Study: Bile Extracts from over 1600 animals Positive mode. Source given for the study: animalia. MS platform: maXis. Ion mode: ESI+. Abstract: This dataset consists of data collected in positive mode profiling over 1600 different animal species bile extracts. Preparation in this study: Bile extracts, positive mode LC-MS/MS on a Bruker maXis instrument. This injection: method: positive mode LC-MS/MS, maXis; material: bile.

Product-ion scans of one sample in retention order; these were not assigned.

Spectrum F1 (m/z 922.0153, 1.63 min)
strong (>30%): 922.0121
weak (<5%): 301.0125 654.8289 677.9555

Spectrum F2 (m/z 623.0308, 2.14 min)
strong (>30%): 477.9892 540.0055 558.0158 623.0306
medium (5-30%): 289.9436 331.9543 351.9583 353.9530 393.9671 413.9772 415.9719 455.9862 457.9827 475.9908 541.0031
weak (<5%): 290.9285 395.9714 478.9871

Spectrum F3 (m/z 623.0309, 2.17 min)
strong (>30%): 477.9880 540.0061 558.0186 623.0308
medium (5-30%): 287.9421 289.9425 329.9603 331.9505 351.9606 353.9594 393.9683 413.9766 415.9727 455.9895 457.9771 475.9922 478.9904 541.0080

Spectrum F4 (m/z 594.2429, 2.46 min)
strong (>30%): 231.0961 235.1056
medium (5-30%): 120.0745 175.0935 232.1038 236.1192 263.0986 318.1326 332.1418 364.1501
weak (<5%): 181.0935 186.0916 235.0421 236.1046 250.0794 257.0222 274.0990 346.1435

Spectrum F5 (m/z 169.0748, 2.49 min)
strong (>30%): 169.0775
medium (5-30%): 115.0553 131.9744 142.0679
weak (<5%): 125.0824 155.0074

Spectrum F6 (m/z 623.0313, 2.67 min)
strong (>30%): 477.9901 540.0069 558.0176 623.0312
medium (5-30%): 287.9455 289.9425 290.9307 331.9536 351.9541 393.9685 413.9750 415.9734 455.9838 457.9839 475.9942 541.0137
weak (<5%): 291.9405 329.9545

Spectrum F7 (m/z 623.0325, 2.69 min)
strong (>30%): 477.9900 540.0071 558.0203 623.0323
medium (5-30%): 269.9367 289.9457 290.9261 291.9363 331.9530 351.9595 393.9695 413.9773 415.9723 455.9857 457.9864 475.9924 478.9899 541.0128

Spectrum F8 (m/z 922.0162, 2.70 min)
strong (>30%): 301.0732 922.0224
medium (5-30%): 302.0571 303.0650 789.9963
weak (<5%): 176.0394 242.0854 302.1583 425.2341 485.1636 681.1979

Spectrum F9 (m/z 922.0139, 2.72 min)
strong (>30%): 301.0717 922.0186
medium (5-30%): 301.0268 302.0769
weak (<5%): 226.0307 258.0098 302.0547 518.0282 832.2240 920.4722

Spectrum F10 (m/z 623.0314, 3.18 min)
strong (>30%): 477.9883 540.0056 558.0176 623.0315
medium (5-30%): 269.9366 289.9400 331.9525 349.9644 351.9603 353.9573 373.9640 393.9683 413.9763 415.9723 455.9891 457.9839 475.9934 541.0122

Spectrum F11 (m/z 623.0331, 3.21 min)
strong (>30%): 477.9900 540.0066 558.0168 623.0303
medium (5-30%): 125.9913 269.9355 289.9430 331.9506 351.9557 353.9583 393.9705 413.9771 415.9729 455.9869 457.9869 475.9945 478.9815 541.0096

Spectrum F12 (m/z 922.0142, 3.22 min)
strong (>30%): 922.0103
weak (<5%): 181.1366 245.1209 252.1410 254.0859 301.1494 313.0923 425.2317 547.6680 601.1961 622.0613 759.1528

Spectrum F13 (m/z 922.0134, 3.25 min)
strong (>30%): 922.0169
medium (5-30%): 389.1917
weak (<5%): 169.0766 192.0870 301.0439 383.2291 449.0307 497.6683 514.9288 713.2507 751.5869 789.9910 791.0120 827.8513

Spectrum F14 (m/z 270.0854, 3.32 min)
strong (>30%): 185.0687
medium (5-30%): 167.0618 186.0712 213.0414 213.0666
weak (<5%): 108.0602 118.0566 130.0494 176.0721 185.9693 190.9494 195.0327 195.0880 197.1321 200.0779

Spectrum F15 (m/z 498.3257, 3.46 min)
strong (>30%): 229.1540
medium (5-30%): 110.0767 130.0800 143.0814 143.1176 158.0918 188.0626 195.0569 197.1242 205.1220 215.1380 226.0713 230.1577 263.0997 282.0919 349.1653 356.1906 463.3151

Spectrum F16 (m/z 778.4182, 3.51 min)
strong (>30%): 213.1592 256.1470 284.1369 385.1799 403.1963
medium (5-30%): 125.0702 136.0740 159.0909 185.1620 285.1394 289.1288 306.1458 307.1537 404.1971 447.2024 566.2552 567.2592 778.4107

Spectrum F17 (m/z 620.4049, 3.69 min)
strong (>30%): 477.9892 540.0065 558.0151
medium (5-30%): 287.9486 289.9450 291.9412 331.9556 351.9592 353.9586 393.9684 413.9755 415.9737 455.9827 457.9888 475.9923 478.9920 541.0090
weak (<5%): 204.9735

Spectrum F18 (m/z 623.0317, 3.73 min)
strong (>30%): 477.9895 540.0056 558.0169 623.0330
medium (5-30%): 289.9458 331.9535 351.9609 353.9521 393.9684 413.9761 415.9723 455.9816 457.9712 475.9935 478.9908 541.0070
weak (<5%): 329.9443 395.9699

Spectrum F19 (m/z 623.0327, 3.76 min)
strong (>30%): 477.9877 540.0054 558.0170 623.0325
medium (5-30%): 289.9429 290.9274 311.9442 331.9518 351.9593 353.9553 393.9693 395.9656 413.9738 415.9682 455.9869 457.9848 475.9895 541.0099

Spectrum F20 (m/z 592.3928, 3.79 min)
strong (>30%): 147.1114 574.3857 592.3913
medium (5-30%): 129.1034 130.0864 148.1129 204.1328 335.2353 353.2435 428.2689 556.3592 575.3894 576.4099
weak (<5%): 159.0813 186.1285 227.1460 382.2653 558.3935

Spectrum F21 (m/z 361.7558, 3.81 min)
strong (>30%): 129.1003 130.0837 147.1138 186.1221 332.2292
medium (5-30%): 105.0672 121.0991 159.1147 161.1290 183.1169 185.1306 225.1534 256.1636 275.1998 326.2201 333.2303 334.7289 337.2515

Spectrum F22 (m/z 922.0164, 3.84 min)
strong (>30%): 922.0109
medium (5-30%): 221.0989 301.1340 318.1400 677.9928
weak (<5%): 215.1294 227.1781 300.1613 340.2655 491.1657 511.3033 530.7269 588.1027

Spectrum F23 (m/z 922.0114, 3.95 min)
strong (>30%): 318.1428 922.0123
medium (5-30%): 221.0857 227.1794 228.1813 319.1183 319.1489 340.2517 341.2663 376.2247 377.2310 439.3253 481.2115 489.3022 574.4008
weak (<5%): 199.1785 227.1521 602.3788

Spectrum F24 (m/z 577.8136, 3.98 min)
strong (>30%): 199.1782 227.1738
medium (5-30%): 130.0465 130.0619 130.1019 147.0742 185.1549 200.1762 213.1614 228.1831 248.1261 340.2349 340.2594 341.2625 439.3408 531.2497 553.2361 554.2354

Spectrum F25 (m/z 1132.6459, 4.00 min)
strong (>30%): 531.2552 532.2558
medium (5-30%): 227.1733 248.1212 284.1375 340.2550 385.1835 439.3295 489.3031 513.2502 533.2616 602.3903 694.3113 695.3196 1132.6465
weak (<5%): 376.2220 490.3078 574.3990

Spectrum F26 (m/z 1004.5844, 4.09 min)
strong (>30%): 403.1965 439.3275
medium (5-30%): 227.1728 284.1375 306.1429 340.2572 341.2641 376.2234 385.1862 390.2379 404.2003 440.3344 489.3071 566.2595 567.2606 574.3942 602.3923 1004.5825

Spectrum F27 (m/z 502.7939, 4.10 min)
strong (>30%): 130.0659 159.0889 199.1800 213.1598 227.1753 256.1425 284.1371 340.2581
medium (5-30%): 136.0698 185.1650 200.1866 211.1476 227.1375 289.1176 306.1439 326.2461 403.1953 484.2699

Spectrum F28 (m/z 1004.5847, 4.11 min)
strong (>30%): 227.1742 284.1401 340.2581 403.1965 439.3247 489.3047
medium (5-30%): 256.1490 306.1391 341.2634 376.2146 390.2314 404.1963 440.3363 566.2576 567.2642 574.3782 602.3886 603.3974

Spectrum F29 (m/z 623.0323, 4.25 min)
strong (>30%): 477.9914 540.0060 558.0173 623.0312
medium (5-30%): 287.9467 289.9408 291.9404 331.9535 351.9566 393.9714 395.9596 413.9788 415.9716 455.9871 457.9841 475.9923 478.9986 541.0037

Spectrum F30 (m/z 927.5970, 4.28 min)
strong (>30%): 335.2381 428.2799 446.2856 464.3022
medium (5-30%): 336.2304 353.2417 371.2472 410.2695 411.2812 429.2755 447.2725 447.3018 462.2447 464.2424 465.3081 538.2551 538.3000 560.2620

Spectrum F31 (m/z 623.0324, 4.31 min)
strong (>30%): 477.9879 540.0059 558.0172 623.0313
medium (5-30%): 269.9367 289.9395 331.9524 351.9579 393.9675 413.9774 415.9723 455.9865 457.9838 475.9927 478.9847 539.9042 541.0111
weak (<5%): 290.9220

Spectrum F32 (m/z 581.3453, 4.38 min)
strong (>30%): 191.0618 204.1328 319.2387 337.2478 338.2509 394.2713 412.2797 527.3213
medium (5-30%): 114.0542 134.0438 213.1636 293.2117 295.2012 295.2378 366.2798 395.2646 560.4116 578.4266

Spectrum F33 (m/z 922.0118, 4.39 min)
strong (>30%): 922.0190
medium (5-30%): 337.2529 394.2768 412.2814 413.2679 488.2636 561.2974 566.9304 589.3381 590.3572 919.6128
weak (<5%): 114.0576 262.9789 504.2985 510.2533 525.7756 526.2452 561.2598

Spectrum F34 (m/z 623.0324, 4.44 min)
strong (>30%): 477.9901 540.0058 623.0312
medium (5-30%): 125.9902 289.9414 331.9533 351.9628 393.9699 413.9777 415.9717 455.9855 457.9821 475.9944 478.9889 539.8977 541.0096 558.0167
weak (<5%): 309.9485

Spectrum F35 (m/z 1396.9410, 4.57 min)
strong (>30%): 448.3042 466.3152 931.6275
medium (5-30%): 412.2828 430.2940 431.2976 449.3083 467.3186 932.6307 933.6338
weak (<5%): 413.2862 468.3220

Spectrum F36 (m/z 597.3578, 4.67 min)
strong (>30%): 166.0529 223.0740
medium (5-30%): 149.0276 159.0765 167.0533 168.0531 224.0796 321.2566 339.2666 396.2906 561.3350
weak (<5%): 188.0380 225.0658 225.1635 340.2694 497.3383 504.2638 505.2669

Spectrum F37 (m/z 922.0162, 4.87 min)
strong (>30%): 201.0977 245.0790 245.1842 412.2802 430.2955 470.2741 507.3635 510.2843 546.3151 637.0762 740.9960 918.5094

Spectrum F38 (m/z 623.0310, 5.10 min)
strong (>30%): 477.9854 540.0059 558.0200 623.0321
medium (5-30%): 289.9434 291.9352 311.9438 329.9614 331.9513 351.9602 393.9684 413.9774 415.9706 455.9853 457.9829 475.9974 541.0110 559.0259

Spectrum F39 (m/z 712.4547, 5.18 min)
strong (>30%): 120.0775 166.0822 265.1523 394.2737
medium (5-30%): 129.1000 177.1066 219.1520 266.1521 319.2385 337.2594 339.2634 366.2726 395.2774 412.2978 413.2863 472.2788 493.3436 541.3432

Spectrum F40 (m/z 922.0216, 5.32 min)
strong (>30%): 922.0186
medium (5-30%): 228.1464 329.2366 413.3052 472.2752 472.3064 494.2779 495.2740 658.2015 790.0049 890.4993
weak (<5%): 134.9954 319.2697 469.3357 473.2908 603.3006

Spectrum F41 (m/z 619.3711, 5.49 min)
strong (>30%): 540.0072 619.3708
medium (5-30%): 188.0686 393.9711 454.2907 455.9898 472.2998 475.9907 477.9866 558.0172 601.3625
weak (<5%): 331.9581 351.9599 413.9741 415.9733 457.9791 473.3035 602.3647

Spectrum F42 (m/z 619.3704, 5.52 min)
strong (>30%): 540.0041 619.3733
medium (5-30%): 331.9526 351.9600 393.9711 413.9748 415.9771 455.9890 472.3085 475.9951 477.9896 558.0193 601.3594
weak (<5%): 353.9525 395.9651 415.9499 454.2774 473.3051

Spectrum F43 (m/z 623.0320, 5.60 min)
strong (>30%): 477.9856 540.0068 558.0143 623.0312
medium (5-30%): 289.9396 329.9574 331.9556 351.9575 393.9703 413.9800 415.9741 455.9875 457.9872 475.9910 478.9821 541.0126
weak (<5%): 292.9326 395.9649

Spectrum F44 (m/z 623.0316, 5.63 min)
strong (>30%): 477.9901 540.0043 558.0187 623.0325
medium (5-30%): 289.9384 290.9241 331.9527 351.9601 393.9700 413.9751 415.9736 455.9887 457.9861 475.9929 478.9832 541.0082
weak (<5%): 354.9438 559.0164

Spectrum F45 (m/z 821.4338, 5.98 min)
strong (>30%): 469.3631 645.3947
medium (5-30%): 165.0909 184.0733 199.0219 470.3620 646.3391 646.4003 821.4410
weak (<5%): 136.0774 197.0767 313.1077 465.3654 469.1716 471.3706 473.2459 484.2711 647.3926

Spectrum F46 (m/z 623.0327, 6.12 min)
strong (>30%): 477.9872 540.0048 623.0356
medium (5-30%): 125.9890 290.9256 331.9521 351.9592 353.9510 393.9693 413.9719 415.9706 416.9633 455.9801 457.9851 475.9876 541.0060 558.0186 559.0247

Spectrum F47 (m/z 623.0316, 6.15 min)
strong (>30%): 477.9893 540.0054 623.0303
medium (5-30%): 267.9435 269.9403 289.9418 311.9502 331.9545 351.9603 393.9686 413.9780 415.9727 455.9837 457.9720 475.9901 541.0098 558.0140 559.0228

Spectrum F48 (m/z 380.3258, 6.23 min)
strong (>30%): 380.3280
medium (5-30%): 114.0567 264.2705 267.1947
weak (<5%): 111.0582 113.0944 173.0156 215.9886 235.1083 252.1644 253.1888 291.0805

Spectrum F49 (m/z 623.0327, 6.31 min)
strong (>30%): 393.9679 477.9879 540.0039 558.0155 623.0305
medium (5-30%): 125.9919 289.9390 291.9395 331.9559 333.9437 351.9557 413.9727 415.9732 455.9847 457.9849 475.9946 478.9854 541.0044

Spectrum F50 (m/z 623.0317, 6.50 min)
strong (>30%): 477.9944 540.0065 558.0152 623.0322
medium (5-30%): 289.9421 329.9562 331.9498 333.9514 351.9573 393.9694 413.9781 415.9734 455.9855 457.9824 475.9869 478.9912 541.0108
weak (<5%): 414.9593

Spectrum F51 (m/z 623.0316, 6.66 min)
strong (>30%): 393.9715 477.9900 540.0057 623.0316
medium (5-30%): 125.9913 287.9453 289.9448 331.9545 351.9572 373.9647 413.9777 415.9766 455.9900 475.9945 478.9958 541.0110 558.0153 559.0200

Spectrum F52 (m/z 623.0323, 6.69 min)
strong (>30%): 283.0197 477.9847 540.0062 623.0300
medium (5-30%): 265.0122 289.9366 341.3020 351.9595 393.9687 413.9769 415.9667 443.2514 455.9814 457.9789 461.2579 475.9868 541.0052 558.0152

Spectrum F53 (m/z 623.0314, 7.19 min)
strong (>30%): 477.9847 540.0057 558.0217 623.0293
medium (5-30%): 269.9343 289.9487 331.9531 351.9641 373.9632 393.9744 413.9442 413.9773 415.9745 455.9834 457.9756 476.0023 541.0158 559.0213

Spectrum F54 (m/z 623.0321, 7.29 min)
strong (>30%): 393.9704 477.9943 540.0083 558.0193 623.0322
medium (5-30%): 269.9394 287.9554 289.9425 331.9517 343.1939 351.9572 413.9783 415.9751 455.9913 475.9860 478.9730 495.9963 541.0062

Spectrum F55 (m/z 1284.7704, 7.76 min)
strong (>30%): 204.0848 407.1649
medium (5-30%): 126.0570 186.0708 204.0541 205.0934 226.9505 407.0683 408.1411 408.1676 409.1760 536.4933 536.5323
weak (<5%): 138.0483 168.0629 264.2497 671.6016 698.5652

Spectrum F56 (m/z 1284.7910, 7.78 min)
strong (>30%): 204.0865 407.1636
medium (5-30%): 126.0536 138.0535 186.0754 200.9576 205.0802 226.9483 265.2618 408.1768 518.4780 536.5054
weak (<5%): 123.1017 135.0007 274.0952 396.8431 409.1432 805.0806

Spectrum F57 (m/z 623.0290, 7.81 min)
strong (>30%): 477.9906 540.0053 558.0125 623.0307
medium (5-30%): 125.9851 289.9435 291.9406 309.9515 331.9545 351.9612 352.9413 393.9736 413.9808 415.9727 455.9853 457.9742 475.9792 541.0013

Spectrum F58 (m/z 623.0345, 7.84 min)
strong (>30%): 475.9907 477.9845 540.0018 558.0138 623.0314
medium (5-30%): 274.9253 289.9359 331.9561 333.9454 351.9581 393.9623 413.9715 415.9675 455.9818 457.9912 476.9930 541.0077 559.0198

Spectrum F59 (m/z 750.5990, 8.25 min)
strong (>30%): 413.2644
medium (5-30%): 184.0720 301.1394 414.2668
weak (<5%): 189.0060 302.1278 413.1444 415.2710 470.2900

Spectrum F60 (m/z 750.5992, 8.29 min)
strong (>30%): 413.2637
medium (5-30%): 184.0690 301.1397 414.2621
weak (<5%): 185.0649 189.0188 216.9185 226.9597 287.1269 302.1446 360.3198 394.8797 413.1591 414.2015 415.2679 454.2969 471.2917 695.4847
